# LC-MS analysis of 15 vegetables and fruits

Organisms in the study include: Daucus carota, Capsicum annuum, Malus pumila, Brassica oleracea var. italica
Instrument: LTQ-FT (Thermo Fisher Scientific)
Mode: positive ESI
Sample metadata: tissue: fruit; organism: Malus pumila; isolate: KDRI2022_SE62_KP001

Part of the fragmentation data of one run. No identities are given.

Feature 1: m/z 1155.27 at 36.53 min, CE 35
392.38/10
395.05/6
407.06/5
425.01/12
450.46/12
451.24/12
517.89/5
535.19/10
559.19/17
560.23/12
576.98/99
578.02/100
579.21/23
580.20/29
582.17/11
602.23/5
679.68/20
696.44/13
698.36/5
699.27/5
715.22/19
841.45/6
848.01/8
859.12/18
865.97/12
867.23/76
868.01/69
869.33/5
894.56/6
986.15/9
988.34/7
1003.69/27
1030.31/11
1120.34/14
1137.97/10
1139.44/5

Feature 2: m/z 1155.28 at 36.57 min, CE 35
380.41/5
410.34/6
439.05/5
451.12/19
453.39/5
515.10/5
517.22/7
518.09/3
559.33/4
560.24/4
576.98/58
578.12/80
579.01/33
580.37/22
602.24/14
603.26/9
697.97/9
742.42/6
828.55/4
848.52/4
850.38/14
864.82/16
865.92/12
866.95/47
868.17/100
868.78/7
890.50/6
1003.89/27
1012.33/5
1138.13/10

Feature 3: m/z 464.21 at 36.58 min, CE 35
144.85/4
149.89/3
158.93/3
177.11/6
183.03/4
195.07/31
198.96/4
201.04/10
219.09/100
231.06/29
241.10/4
243.04/20
248.98/18
258.87/14
261.11/65
266.85/4
278.96/36
285.00/19
295.00/50
314.93/76
332.18/7
446.19/4
447.04/4

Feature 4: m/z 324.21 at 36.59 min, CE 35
212.02/3
268.15/100

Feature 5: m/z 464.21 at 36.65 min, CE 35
158.99/3
162.99/3
177.01/5
193.10/8
194.92/18
201.10/15
213.05/3
219.07/96
222.91/3
224.96/4
230.96/28
240.75/7
242.96/26
249.04/20
259.04/12
261.05/71
266.83/4
278.45/5
279.09/34
285.00/23
294.93/43
314.93/100
332.02/8
447.01/4

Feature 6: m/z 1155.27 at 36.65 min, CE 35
409.16/25
419.47/9
420.26/8
421.33/9
452.19/12
534.87/7
541.01/10
560.19/16
573.26/19
577.22/100
578.03/77
579.00/91
579.84/17
588.24/14
590.88/15
621.31/9
696.30/11
698.09/23
707.07/7
713.68/8
740.87/28
742.02/15
816.18/9
864.91/31
867.07/82
867.92/100
868.78/27
879.65/12
985.91/49
988.06/17
990.98/8
1003.21/18
1030.06/23
1034.96/15
1138.10/23
1139.15/11

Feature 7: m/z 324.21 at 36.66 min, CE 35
212.03/3
268.15/100

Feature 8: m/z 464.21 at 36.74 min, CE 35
171.03/5
177.10/10
183.02/4
193.09/4
194.91/26
199.06/4
201.12/12
219.07/95
231.02/26
243.04/21
248.97/32
258.85/19
261.08/58
278.97/60
284.93/25
294.92/40
314.93/100
332.13/8
446.30/6

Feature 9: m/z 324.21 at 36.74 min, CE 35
268.15/100

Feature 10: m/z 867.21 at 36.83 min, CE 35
291.14/10
302.03/10
398.18/14
407.11/31
408.08/17
409.16/21
410.22/23
411.24/10
412.16/10
425.11/28
426.13/17
427.09/16
428.08/11
438.05/18
451.18/11
452.09/18
536.23/12
559.09/15
560.25/15
572.12/10
577.09/42
578.02/100
578.94/47
580.23/38
581.17/23
590.13/19
622.21/10
697.22/11
698.17/32
699.30/11
700.23/16
701.24/10
715.54/15
716.19/46
717.15/12
743.22/12

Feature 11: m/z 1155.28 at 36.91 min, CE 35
364.27/15
401.08/11
409.28/21
425.15/19
437.26/4
450.93/75
527.93/20
534.98/10
541.35/13
576.97/63
579.23/100
589.27/10
591.02/10
597.24/21
599.90/17
620.69/7
688.25/5
715.45/16
815.40/18
846.37/7
847.21/50
848.87/12
850.18/8
865.12/10
866.28/19
867.10/60
877.02/8
943.33/3
949.57/10
966.45/8
967.08/19
985.12/7
987.50/26
1001.97/38
1003.57/13
1137.11/9

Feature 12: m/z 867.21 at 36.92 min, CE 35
398.22/17
407.15/13
408.10/17
409.17/35
410.17/34
425.10/20
426.14/16
427.10/15
438.20/25
451.28/16
452.13/12
518.15/16
536.25/12
546.03/12
554.19/12
559.04/16
560.16/15
571.15/19
572.13/37
573.24/12
576.96/47
577.99/100
579.05/49
580.12/40
581.12/14
589.07/27
590.13/79
591.10/12
697.19/14
698.24/41
699.20/31
714.94/17
716.14/55
717.16/25
742.08/48
743.09/18

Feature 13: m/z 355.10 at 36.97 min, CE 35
145.97/4
162.99/87
163.94/100

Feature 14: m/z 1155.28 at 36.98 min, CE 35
377.33/4
395.10/5
406.40/5
409.19/31
415.13/5
418.99/6
425.16/11
427.01/7
451.12/16
453.10/11
469.07/7
517.29/8
559.09/28
577.04/100
579.23/39
589.07/6
694.31/5
695.09/23
697.22/4
713.01/9
713.94/5
715.48/5
721.66/5
727.27/5
733.10/5
735.52/4
741.14/10
862.93/4
865.75/6
867.06/39
984.06/6
985.17/16
987.09/9
1003.42/17
1069.18/8
1136.32/6

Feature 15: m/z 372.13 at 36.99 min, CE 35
118.05/7
122.98/29
132.87/12
133.83/7
135.18/39
146.75/6
167.08/12
171.89/28
178.00/7
192.09/30
194.16/49
197.16/14
202.21/11
204.22/8
208.10/15
210.04/11
215.22/16
238.97/13
246.06/7
265.27/7
266.10/9
278.43/13
283.32/50
285.72/14
291.23/23
310.12/48
326.27/45
327.21/43
328.22/7
337.27/10
342.22/30
344.01/15
353.80/72
354.95/68
356.11/16
362.71/100

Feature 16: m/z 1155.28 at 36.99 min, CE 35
379.13/3
395.26/3
407.19/4
409.19/16
419.17/4
421.06/4
427.09/4
433.27/4
451.17/15
541.23/6
558.63/6
559.33/7
570.94/5
577.08/100
578.39/13
579.08/49
580.05/4
695.08/13
712.90/4
714.66/3
715.40/3
741.27/9
849.32/5
864.92/19
866.88/70
985.23/13
986.15/3
1003.02/17

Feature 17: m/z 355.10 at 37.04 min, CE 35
162.93/84
163.94/100

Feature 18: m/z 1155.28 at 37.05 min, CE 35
379.15/3
391.16/3
407.23/6
409.14/21
425.15/11
426.98/5
433.17/3
437.09/3
451.14/14
517.31/4
535.16/8
559.15/9
575.26/3
577.16/100
579.10/53
677.11/5
694.67/3
695.36/7
697.21/7
703.23/3
712.90/6
713.63/3
741.19/7
847.21/6
864.96/7
866.02/5
867.16/38
985.15/19
987.10/4
1003.13/11

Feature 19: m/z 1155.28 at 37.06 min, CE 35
407.14/6
409.19/19
425.15/8
427.15/6
433.27/5
437.10/4
450.99/13
517.07/3
559.10/10
577.06/100
578.43/10
579.18/39
588.85/3
695.15/8
697.10/8
713.05/6
715.11/7
741.03/6
846.96/5
864.64/9
865.28/9
867.05/52
909.10/4
985.15/14
987.24/5
1003.25/12

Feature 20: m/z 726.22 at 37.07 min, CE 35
205.07/9
255.46/5
295.99/6
309.00/5
370.76/4
453.17/3
465.37/6
533.15/7
546.50/14
563.26/100
564.45/5
595.45/9
647.56/9
679.97/10
691.47/18
707.41/94
708.13/21
709.06/17
709.71/6

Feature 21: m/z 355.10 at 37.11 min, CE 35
145.03/3
146.05/3
162.99/91
163.98/100

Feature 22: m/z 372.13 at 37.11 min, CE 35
133.10/10
139.02/18
199.22/6
228.30/21
254.21/29
282.10/7
283.59/10
311.34/42
326.27/24
326.93/4
354.52/40
355.16/100
371.90/21

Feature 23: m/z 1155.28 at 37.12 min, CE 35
407.14/9
409.24/18
425.17/5
427.04/5
433.15/8
437.13/4
451.05/12
535.12/4
541.28/3
559.19/9
577.04/100
579.05/42
695.20/8
697.04/7
713.09/4
715.14/4
741.17/5
847.10/5
865.01/8
866.93/46
985.24/10
987.04/7
1003.09/10

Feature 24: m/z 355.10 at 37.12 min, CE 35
144.96/4
162.93/100
163.92/56
165.02/71

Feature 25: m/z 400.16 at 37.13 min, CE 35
163.02/10
355.06/100

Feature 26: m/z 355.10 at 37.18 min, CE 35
144.85/4
162.95/100

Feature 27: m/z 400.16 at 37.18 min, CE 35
163.02/10
354.99/100

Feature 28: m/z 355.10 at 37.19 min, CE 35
144.98/5
162.98/100
163.98/53
164.94/73

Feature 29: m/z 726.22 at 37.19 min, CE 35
233.19/11
278.27/24
310.26/38
337.19/19
371.14/10
421.71/19
435.54/81
517.15/44
563.32/60
564.35/51
597.12/16
690.21/57
691.10/38
707.27/94
708.63/100
716.44/41
717.30/16

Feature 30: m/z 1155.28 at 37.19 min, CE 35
379.26/4
407.13/9
408.62/11
409.36/18
410.16/12
425.09/8
426.10/4
433.12/6
434.19/7
451.16/16
452.13/6
517.20/4
559.23/12
560.18/7
577.02/100
578.03/89
579.07/44
580.10/41
678.73/5
696.17/17
698.18/8
714.16/4
715.14/4
716.20/12
741.12/6
742.17/5
848.06/8
865.14/5
866.08/14
867.13/19
868.00/35
986.14/20
987.09/7
988.15/10
1002.88/5
1004.03/14

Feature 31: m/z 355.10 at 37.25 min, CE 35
162.93/100

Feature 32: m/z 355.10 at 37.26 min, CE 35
144.97/4
162.94/100
163.94/54
164.93/68

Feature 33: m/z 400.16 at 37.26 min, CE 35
163.00/9
354.98/100

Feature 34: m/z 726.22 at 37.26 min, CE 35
278.31/9
312.95/5
404.86/3
454.41/9
515.68/8
538.29/11
550.91/16
563.52/6
633.59/25
660.90/5
691.38/5
707.22/35
707.82/5
709.07/100

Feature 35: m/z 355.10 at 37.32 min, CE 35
144.90/3
162.94/100

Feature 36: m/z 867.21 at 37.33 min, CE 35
289.07/13
409.28/30
410.18/35
411.22/18
422.37/10
423.20/11
427.47/28
428.26/22
450.52/19
451.46/18
452.17/24
454.17/14
536.25/22
558.38/12
559.81/14
571.13/24
572.14/45
573.29/31
576.91/35
578.05/100
579.08/65
580.05/94
581.07/17
589.19/53
590.15/80
591.10/28
623.39/12
697.43/14
698.19/44
699.22/33
700.13/14
715.97/30
717.09/13
742.09/70
743.10/30
850.00/23

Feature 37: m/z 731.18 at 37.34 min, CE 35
377.09/100
552.51/7
553.34/7
712.57/3

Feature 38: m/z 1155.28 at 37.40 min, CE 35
389.36/3
391.27/4
407.28/4
409.05/19
425.15/10
427.00/8
437.13/6
451.14/20
517.09/3
535.16/8
541.03/4
559.12/13
571.03/5
577.11/100
579.13/48
695.07/14
697.20/6
713.10/8
714.90/4
740.97/7
847.03/5
864.28/5
865.02/14
867.02/42
985.12/18
986.97/5
1003.17/14

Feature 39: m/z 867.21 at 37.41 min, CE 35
288.06/14
291.16/14
302.90/14
407.11/21
409.25/48
410.33/15
411.04/21
426.28/13
427.12/34
428.09/18
429.21/17
452.17/19
453.90/14
536.01/15
546.15/20
554.47/20
564.03/17
571.34/31
572.21/39
573.05/30
577.20/31
578.03/89
579.04/100
580.19/97
581.18/33
589.36/36
590.27/49
591.11/26
697.45/28
698.25/60
699.22/25
715.12/18
716.47/36
717.36/30
742.11/75
743.08/29

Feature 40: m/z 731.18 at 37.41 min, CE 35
377.10/100
553.17/16
555.22/6
